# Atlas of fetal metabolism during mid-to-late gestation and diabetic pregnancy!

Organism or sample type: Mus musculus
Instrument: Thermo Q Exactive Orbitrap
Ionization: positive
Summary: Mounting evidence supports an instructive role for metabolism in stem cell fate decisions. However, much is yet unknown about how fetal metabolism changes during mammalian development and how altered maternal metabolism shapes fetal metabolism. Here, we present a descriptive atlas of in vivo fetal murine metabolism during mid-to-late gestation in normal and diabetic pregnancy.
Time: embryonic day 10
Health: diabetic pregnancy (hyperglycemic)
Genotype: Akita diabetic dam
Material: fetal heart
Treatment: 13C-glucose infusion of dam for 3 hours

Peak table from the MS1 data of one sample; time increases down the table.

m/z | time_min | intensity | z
634.7980 | 9.25 | 1.1e4 | -
414.8978 | 9.25 | 1.1e4 | -
671.7984 | 9.25 | 9.6e3 | -
668.7725 | 9.25 | 8.3e3 | -
262.0928 | 9.25 | 7.0e3 | -
332.8853 | 9.25 | 5.9e3 | -
414.8852 | 9.30 | 1.1e5 | 1
243.0270 | 9.30 | 1.1e5 | 1
438.8433 | 9.30 | 9.1e4 | -
256.9283 | 9.30 | 8.3e4 | -
336.8948 | 9.30 | 8.2e4 | -
104.1185 | 9.30 | 6.5e4 | -
353.9213 | 9.30 | 6.4e4 | -
528.8400 | 9.30 | 3.2e4 | -
218.9435 | 9.30 | 2.5e4 | -
265.1123 | 9.30 | 2.3e4 | -
654.7714 | 9.30 | 2.3e4 | -
400.9016 | 9.30 | 2.1e4 | -
143.1183 | 9.30 | 2.0e4 | -
207.0062 | 9.30 | 1.7e4 | -
676.7537 | 9.30 | 1.6e4 | -
116.0114 | 9.30 | 1.6e4 | -
540.8351 | 9.30 | 1.5e4 | -
460.8250 | 9.30 | 1.5e4 | -
536.8207 | 9.30 | 1.5e4 | -
545.0458 | 9.30 | 1.4e4 | -
337.1163 | 9.30 | 1.1e4 | -
573.8214 | 9.30 | 1.1e4 | -
570.7959 | 9.30 | 1.1e4 | -
389.1323 | 9.30 | 1.1e4 | -
281.0742 | 9.30 | 1.0e4 | -
225.0166 | 9.30 | 1.0e4 | -
534.8590 | 9.30 | 9.4e3 | -
200.1287 | 9.30 | 9.1e3 | -
249.0471 | 9.30 | 8.3e3 | -
354.2858 | 9.30 | 5.5e3 | -
447.0686 | 9.36 | 3.1e5 | 1
278.0642 | 9.36 | 1.0e5 | -
358.8767 | 9.36 | 7.2e4 | -
171.0058 | 9.36 | 4.9e4 | -
205.0826 | 9.36 | 4.6e4 | -
430.8627 | 9.36 | 4.0e4 | -
469.0509 | 9.36 | 2.1e4 | -
273.9549 | 9.36 | 1.9e4 | -
554.8184 | 9.36 | 1.6e4 | -
284.0842 | 9.36 | 8.4e3 | -
261.0376 | 9.41 | 1.8e5 | 1
283.0195 | 9.41 | 9.9e4 | -
184.0359 | 9.41 | 4.3e4 | -
104.0970 | 9.41 | 3.7e4 | -
436.8669 | 9.41 | 3.2e4 | -
436.8799 | 9.41 | 2.5e4 | -
373.9121 | 9.41 | 2.4e4 | -
205.1553 | 9.41 | 2.2e4 | -
192.9880 | 9.41 | 1.7e4 | -
286.0297 | 9.41 | 1.2e4 | -
298.9936 | 9.41 | 1.0e4 | -
285.0261 | 9.41 | 8.8e3 | -
456.8409 | 9.41 | 8.3e3 | -
289.0394 | 9.41 | 8.3e3 | -
562.8170 | 9.41 | 7.7e3 | -
550.8226 | 9.41 | 7.7e3 | -
286.2018 | 9.41 | 6.4e3 | -
278.9104 | 9.47 | 7.5e4 | -
338.9024 | 9.47 | 4.0e4 | -
296.0983 | 9.47 | 3.2e4 | 1
193.9887 | 9.47 | 2.8e4 | -
478.8363 | 9.47 | 2.6e4 | -
404.1132 | 9.47 | 1.9e4 | -
256.8995 | 9.47 | 1.6e4 | -
275.9352 | 9.47 | 1.5e4 | -
452.8436 | 9.47 | 1.3e4 | -
460.8683 | 9.47 | 1.1e4 | -
219.0059 | 9.47 | 9.1e3 | -
337.1723 | 9.52 | 1.3e5 | 1
212.0916 | 9.52 | 1.3e5 | -
240.9255 | 9.52 | 6.9e4 | -
212.1311 | 9.52 | 5.7e4 | -
273.0375 | 9.52 | 5.4e4 | 1
408.1079 | 9.52 | 4.9e4 | -
357.9346 | 9.52 | 3.3e4 | -
313.0301 | 9.52 | 3.2e4 | -
332.0544 | 9.52 | 3.0e4 | -
316.9618 | 9.52 | 2.7e4 | -
380.8587 | 9.52 | 2.4e4 | -
343.1928 | 9.52 | 1.9e4 | -
308.0748 | 9.52 | 1.9e4 | -
452.1342 | 9.52 | 8.5e3 | -
316.8954 | 9.52 | 8.5e3 | -
418.8439 | 9.52 | 8.1e3 | -
217.9888 | 9.52 | 6.6e3 | -
191.0668 | 9.58 | 1.4e5 | 1
212.0161 | 9.58 | 5.7e4 | -
300.9842 | 9.58 | 3.5e4 | -
291.0482 | 9.58 | 3.5e4 | -
213.0485 | 9.58 | 2.3e4 | -
376.0917 | 9.58 | 2.2e4 | -
189.1353 | 9.58 | 2.1e4 | -
379.9168 | 9.58 | 1.6e4 | -
303.0480 | 9.58 | 1.3e4 | -
416.1132 | 9.58 | 9.0e3 | -
360.8840 | 9.58 | 8.9e3 | -
178.0592 | 9.58 | 6.4e3 | -
405.0102 | 9.63 | 1.4e5 | 1
291.1305 | 9.63 | 1.2e5 | 1
273.1485 | 9.63 | 9.6e4 | 1
422.0369 | 9.63 | 9.0e4 | 1
589.0460 | 9.63 | 8.6e4 | 1
587.1001 | 9.63 | 5.4e4 | 1
665.0407 | 9.63 | 4.2e4 | 1
590.1103 | 9.63 | 3.8e4 | -
117.1029 | 9.63 | 3.1e4 | -
226.0563 | 9.63 | 2.9e4 | -
198.0281 | 9.63 | 2.5e4 | -
300.1924 | 9.63 | 2.3e4 | -
502.9874 | 9.63 | 2.2e4 | -
231.0117 | 9.63 | 2.1e4 | -
186.0167 | 9.63 | 2.0e4 | -
687.0233 | 9.63 | 2.0e4 | -
278.0196 | 9.63 | 1.6e4 | -
611.0279 | 9.63 | 1.6e4 | -
254.0334 | 9.63 | 1.5e4 | -
205.1190 | 9.63 | 1.4e4 | -
567.0636 | 9.63 | 1.4e4 | -
592.0561 | 9.63 | 1.1e4 | -
605.0184 | 9.63 | 9.9e3 | -
246.9859 | 9.63 | 8.3e3 | -
259.9576 | 9.63 | 7.8e3 | -
175.1447 | 9.69 | 2.2e5 | 1
116.1077 | 9.69 | 2.7e4 | -
277.9680 | 9.69 | 8.1e3 | -
395.8939 | 9.69 | 7.6e3 | -
173.0814 | 9.69 | 6.6e3 | -
100.1129 | 9.75 | 1.7e5 | 1
242.6425 | 9.75 | 2.4e4 | -
252.9937 | 9.75 | 8.8e3 | -
250.1293 | 9.75 | 6.4e3 | -
427.0961 | 9.80 | 1.8e5 | 1
364.0659 | 9.80 | 1.3e5 | 1
177.0512 | 9.80 | 1.3e5 | 1
508.0044 | 9.80 | 5.8e4 | 1
319.1143 | 9.80 | 5.2e4 | -
183.0406 | 9.80 | 4.6e4 | -
134.1181 | 9.80 | 3.8e4 | -
449.0782 | 9.80 | 2.9e4 | -
386.0479 | 9.80 | 2.4e4 | -
538.0848 | 9.80 | 2.4e4 | -
238.1038 | 9.80 | 1.7e4 | -
289.1147 | 9.80 | 1.5e4 | -
321.0587 | 9.80 | 1.3e4 | -
529.9871 | 9.80 | 1.1e4 | -
214.9716 | 9.80 | 9.0e3 | -
299.9505 | 9.80 | 7.7e3 | -
195.9690 | 9.80 | 6.6e3 | -
199.0329 | 9.87 | 3.1e4 | -
222.1090 | 9.87 | 2.4e4 | -
221.1500 | 9.87 | 1.9e4 | -
571.0002 | 9.87 | 1.4e4 | -
76.0766 | 9.87 | 9.2e3 | -
236.9955 | 9.87 | 8.1e3 | -
224.1289 | 9.87 | 7.4e3 | -
290.0730 | 9.87 | 5.6e3 | -
283.0196 | 9.92 | 2.8e5 | 1
261.0376 | 9.92 | 2.4e5 | 1
225.0164 | 9.92 | 1.3e5 | 1
243.0271 | 9.92 | 1.1e5 | -
375.1154 | 9.92 | 5.1e4 | -
284.0843 | 9.92 | 3.9e4 | -
281.0742 | 9.92 | 3.4e4 | -
402.9786 | 9.92 | 3.1e4 | -
289.0396 | 9.92 | 2.7e4 | -
298.9936 | 9.92 | 2.5e4 | -
305.0016 | 9.92 | 2.4e4 | -
286.0295 | 9.92 | 2.3e4 | -
521.0680 | 9.92 | 2.3e4 | -
267.0575 | 9.92 | 2.1e4 | -
207.0061 | 9.92 | 2.1e4 | -
494.1082 | 9.92 | 2.0e4 | -
264.0479 | 9.92 | 1.9e4 | -
127.0395 | 9.92 | 1.9e4 | -
360.9969 | 9.92 | 1.4e4 | -
333.0593 | 9.92 | 1.3e4 | -
339.0149 | 9.92 | 1.3e4 | -
228.0266 | 9.92 | 1.2e4 | -
177.9581 | 9.92 | 1.1e4 | -
231.0368 | 9.92 | 1.1e4 | -
472.1261 | 9.92 | 9.7e3 | -
115.1236 | 9.92 | 9.4e3 | -
183.9752 | 9.92 | 9.0e3 | -
440.9637 | 9.92 | 8.9e3 | -
418.9816 | 9.92 | 7.8e3 | -
145.0976 | 9.92 | 7.1e3 | -
428.2766 | 9.92 | 6.1e3 | -
276.1561 | 9.98 | 1.8e5 | 1
304.1622 | 9.98 | 1.4e5 | 1
277.1037 | 9.98 | 4.3e4 | -
211.0358 | 9.98 | 3.9e4 | -
204.1481 | 9.98 | 2.9e4 | -
173.1290 | 9.98 | 2.5e4 | -
290.1465 | 9.98 | 2.3e4 | -
157.0250 | 9.98 | 2.0e4 | -
373.0515 | 9.98 | 7.9e3 | -
281.9395 | 9.98 | 6.8e3 | -
161.0926 | 9.98 | 6.6e3 | -
404.8663 | 9.98 | 6.0e3 | -
75.1007 | 9.98 | 5.1e3 | -
305.0986 | 10.04 | 2.7e5 | 1
327.0805 | 10.04 | 1.1e5 | 1
218.9848 | 10.04 | 6.3e4 | -
350.1564 | 10.04 | 5.1e4 | -
343.0546 | 10.04 | 3.1e4 | -
210.0404 | 10.04 | 2.3e4 | -
408.1621 | 10.04 | 2.2e4 | -
351.0693 | 10.04 | 2.0e4 | -
297.9172 | 10.04 | 1.9e4 | -
298.1380 | 10.04 | 1.5e4 | -
322.9660 | 10.04 | 1.1e4 | -
206.0559 | 10.04 | 7.2e3 | -
319.8991 | 10.04 | 6.8e3 | -
278.8813 | 10.04 | 6.8e3 | -
226.1806 | 10.04 | 6.6e3 | -
140.0217 | 10.04 | 5.9e3 | -
142.9486 | 10.09 | 1.7e5 | -
203.0073 | 10.09 | 8.2e4 | 1
217.9508 | 10.09 | 3.4e4 | -
212.1383 | 10.09 | 3.3e4 | -
262.9076 | 10.09 | 2.8e4 | -
201.9734 | 10.09 | 2.7e4 | -
158.9225 | 10.09 | 2.6e4 | -
328.9958 | 10.09 | 2.6e4 | -
300.8923 | 10.09 | 2.2e4 | -
242.9999 | 10.09 | 2.1e4 | -
262.1398 | 10.09 | 1.8e4 | -
171.1860 | 10.09 | 1.8e4 | -
354.0368 | 10.09 | 1.5e4 | -
244.0342 | 10.09 | 1.4e4 | -
221.0180 | 10.09 | 1.4e4 | -
410.0323 | 10.09 | 1.3e4 | -
303.9218 | 10.09 | 8.3e3 | -
405.2003 | 10.09 | 7.8e3 | -
275.0918 | 10.09 | 6.8e3 | -
176.9241 | 10.09 | 6.1e3 | -
290.0989 | 10.16 | 1.6e5 | 1
291.0829 | 10.16 | 8.9e4 | 1
308.1094 | 10.16 | 4.9e4 | -
164.9305 | 10.16 | 4.1e4 | -
645.1326 | 10.16 | 2.0e4 | -
223.9550 | 10.16 | 1.7e4 | -
336.1408 | 10.16 | 1.6e4 | -
162.9295 | 10.16 | 8.4e3 | -
115.0873 | 10.16 | 8.2e3 | -
313.0648 | 10.21 | 5.3e4 | -
192.0509 | 10.21 | 4.6e4 | -
220.9258 | 10.21 | 3.3e4 | -
362.0635 | 10.21 | 2.8e4 | -
260.0113 | 10.21 | 2.2e4 | -
312.0807 | 10.21 | 2.1e4 | -
128.9540 | 10.21 | 2.0e4 | -
261.1217 | 10.21 | 1.6e4 | -
331.1479 | 10.21 | 1.6e4 | -
239.9330 | 10.21 | 1.2e4 | -
329.0387 | 10.21 | 1.1e4 | -
395.0875 | 10.21 | 1.1e4 | -
144.9279 | 10.21 | 1.1e4 | -
163.0333 | 10.21 | 8.5e3 | -
203.9564 | 10.21 | 8.2e3 | -
340.8849 | 10.21 | 8.2e3 | -
394.1466 | 10.21 | 7.8e3 | -
276.9213 | 10.21 | 7.6e3 | -
380.8950 | 10.21 | 7.1e3 | -
222.9214 | 10.21 | 7.1e3 | -
291.0698 | 10.21 | 6.9e3 | -
340.0815 | 10.27 | 1.2e5 | 1
254.1618 | 10.27 | 1.8e4 | -
353.1561 | 10.27 | 1.3e4 | -
189.1237 | 10.27 | 8.5e3 | -
86.0973 | 10.27 | 7.2e3 | -
298.2748 | 10.27 | 7.0e3 | -
103.0874 | 10.27 | 6.9e3 | -
375.9396 | 10.27 | 6.2e3 | -
156.0559 | 10.27 | 5.8e3 | -
257.1540 | 10.33 | 1.4e5 | -
238.0386 | 10.33 | 3.4e4 | -
146.1656 | 10.33 | 1.9e4 | -
384.2215 | 10.33 | 6.9e3 | -
186.1970 | 10.33 | 6.3e3 | -
170.1293 | 10.33 | 6.1e3 | -
198.0017 | 10.33 | 5.9e3 | -
188.0924 | 10.33 | 5.5e3 | -
92.0714 | 10.33 | 5.0e3 | -
185.1179 | 10.33 | 4.9e3 | -
164.1287 | 10.39 | 1.8e5 | 1
315.1590 | 10.39 | 1.0e5 | 1
250.0516 | 10.39 | 8.7e4 | -
590.0909 | 10.39 | 6.2e4 | 1
657.1263 | 10.39 | 5.7e4 | -
651.1104 | 10.39 | 4.9e4 | -
147.1132 | 10.39 | 3.8e4 | -
382.2015 | 10.39 | 2.8e4 | -
669.0806 | 10.39 | 2.7e4 | -
217.0074 | 10.39 | 2.7e4 | -
70.5709 | 10.39 | 2.2e4 | -
212.0747 | 10.39 | 2.2e4 | -
749.0825 | 10.39 | 2.1e4 | -
156.9489 | 10.39 | 2.1e4 | -
308.9803 | 10.39 | 2.1e4 | -
273.9580 | 10.39 | 2.0e4 | -
308.0821 | 10.39 | 1.9e4 | -
444.0326 | 10.39 | 1.9e4 | -
315.1865 | 10.39 | 1.5e4 | -
100.0764 | 10.39 | 1.2e4 | -
254.9257 | 10.39 | 1.1e4 | -
347.1208 | 10.39 | 9.9e3 | -
99.0924 | 10.39 | 9.5e3 | -
243.1381 | 10.39 | 8.7e3 | -
175.1195 | 10.39 | 8.1e3 | -
225.1239 | 10.39 | 7.5e3 | -
262.2383 | 10.39 | 7.2e3 | -
206.1031 | 10.39 | 6.4e3 | -
299.2588 | 10.39 | 6.1e3 | -
91.0545 | 10.39 | 5.9e3 | -
330.2033 | 10.39 | 5.9e3 | -
183.1023 | 10.39 | 5.7e3 | -
271.2274 | 10.39 | 5.7e3 | -
195.0258 | 10.44 | 8.0e4 | -
212.0138 | 10.44 | 7.7e4 | -
277.1036 | 10.44 | 7.3e4 | -
134.9669 | 10.44 | 7.3e4 | -
212.1272 | 10.44 | 6.3e4 | -
612.1290 | 10.44 | 4.7e4 | -
262.0512 | 10.44 | 4.2e4 | -
211.0034 | 10.44 | 3.4e4 | -
252.0298 | 10.44 | 3.0e4 | -
236.0521 | 10.44 | 2.8e4 | -
755.0926 | 10.44 | 2.5e4 | -
293.0025 | 10.44 | 2.5e4 | -
277.1997 | 10.44 | 1.8e4 | -
265.9762 | 10.44 | 1.8e4 | -
281.9541 | 10.44 | 1.7e4 | -
212.1137 | 10.44 | 1.7e4 | -
152.0921 | 10.44 | 1.5e4 | -
232.9854 | 10.44 | 1.5e4 | -
289.9354 | 10.44 | 1.3e4 | -
228.2328 | 10.44 | 1.3e4 | -
342.2027 | 10.44 | 1.3e4 | -
197.0231 | 10.44 | 1.2e4 | -
186.1243 | 10.44 | 1.1e4 | -
104.0432 | 10.44 | 8.5e3 | -
257.1691 | 10.44 | 8.1e3 | -
423.1841 | 10.44 | 8.1e3 | -
122.0606 | 10.44 | 7.9e3 | -
201.1129 | 10.44 | 7.4e3 | -
118.0524 | 10.44 | 6.0e3 | -
217.1803 | 10.44 | 5.8e3 | -
172.1701 | 10.44 | 5.4e3 | -
112.0512 | 10.44 | 4.8e3 | -
733.1101 | 10.50 | 7.7e4 | 1
263.0879 | 10.50 | 6.5e4 | -
168.9902 | 10.50 | 4.7e4 | -
284.1974 | 10.50 | 3.5e4 | -
186.0167 | 10.50 | 2.8e4 | -
190.9723 | 10.50 | 2.7e4 | -
556.1396 | 10.50 | 1.7e4 | -
258.1575 | 10.50 | 1.3e4 | -
280.1630 | 10.50 | 1.0e4 | -
421.3227 | 10.50 | 8.6e3 | -
853.0634 | 10.50 | 7.8e3 | -
190.0717 | 10.50 | 7.8e3 | -
218.1393 | 10.50 | 7.5e3 | -
192.0332 | 10.50 | 6.9e3 | -
180.1025 | 10.50 | 6.5e3 | -
216.1602 | 10.50 | 6.4e3 | -
184.1815 | 10.50 | 6.4e3 | -
286.2019 | 10.50 | 6.3e3 | -
242.1586 | 10.50 | 6.0e3 | -
225.1966 | 10.50 | 6.0e3 | -
238.0928 | 10.50 | 5.6e3 | -
264.1600 | 10.50 | 5.4e3 | -
135.0809 | 10.50 | 5.1e3 | -
711.1283 | 10.55 | 1.9e5 | 1
212.0620 | 10.55 | 6.5e4 | -
248.0770 | 10.55 | 5.6e4 | -
831.0780 | 10.55 | 3.0e4 | -
268.9931 | 10.55 | 2.6e4 | -
284.9707 | 10.55 | 1.3e4 | -
184.0358 | 10.55 | 1.3e4 | -
273.9486 | 10.55 | 1.1e4 | -
143.1548 | 10.55 | 7.4e3 | -
209.1295 | 10.55 | 6.8e3 | -
189.1491 | 10.55 | 5.8e3 | -
212.0916 | 10.61 | 1.3e5 | -
249.0723 | 10.61 | 2.6e4 | -
179.0103 | 10.61 | 1.1e4 | -
202.9583 | 10.61 | 8.3e3 | -
256.8807 | 10.61 | 8.0e3 | -
120.9667 | 10.61 | 6.1e3 | -
137.9836 | 10.66 | 1.6e5 | -
252.9776 | 10.66 | 1.4e5 | -
257.9330 | 10.66 | 9.1e4 | -
248.0223 | 10.66 | 9.0e4 | -
